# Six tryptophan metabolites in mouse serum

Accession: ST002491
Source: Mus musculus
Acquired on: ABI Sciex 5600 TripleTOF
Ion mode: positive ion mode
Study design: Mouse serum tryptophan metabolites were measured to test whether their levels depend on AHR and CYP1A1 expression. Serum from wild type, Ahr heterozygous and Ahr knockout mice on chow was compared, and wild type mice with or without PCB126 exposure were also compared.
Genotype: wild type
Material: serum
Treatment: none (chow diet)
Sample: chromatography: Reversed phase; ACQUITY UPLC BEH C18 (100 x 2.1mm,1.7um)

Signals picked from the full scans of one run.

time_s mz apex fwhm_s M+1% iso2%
238 182.0815 2.4e2 18 - -
241 395.0938 5.3e2 8 - -
241 284.2066 3.4e2 10 - -
241 131.9291 1.2e2 26 - -
241 154.9668 6.2e1 10 - -
241 310.8497 4.7e1 13 - -
244 199.0964 1.2e3 16 - -
244 181.0849 3.6e2 13 - -
244 163.0758 3.3e2 10 - -
244 135.0805 2.2e2 10 - -
244 229.1547 1.3e2 16 - -
244 204.9811 9.1e1 13 - -
244 255.0574 8.8e1 18 - -
244 363.0738 8.7e1 16 - -
244 241.1060 8.4e1 26 - -
244 332.0957 7.7e1 18 - -
246 207.0626 9.4e2 13 - -
246 185.0806 1.7e2 16 - -
246 286.1406 1.1e2 16 - -
246 160.0766 1.1e2 16 - -
249 122.9635 3.0e2 137 - -
251 157.0832 9.3e2 8 - -
251 180.0628 4.6e2 8 - -
251 164.9218 9.5e1 18 - -
254 190.0493 1.2e3 8 - -
254 509.1326 4.7e2 16 - -
254 146.0597 2.4e2 16 - -
254 308.0886 2.2e2 52 - -
254 81.9372 6.9e1 140 - -
257 141.0903 1.3e3 16 - -
257 259.0255 9.4e2 8 - -
257 95.0850 8.6e2 8 - -
257 347.0372 7.6e2 8 - -
257 140.0677 5.7e2 54 - -
257 105.0690 5.5e2 8 - -
257 144.0647 3.9e2 13 - -
257 113.0590 1.2e2 26 - -
257 436.3402 1.1e2 36 - -
259 313.1427 2.6e2 21 - -
259 195.9122 1.6e2 54 - -
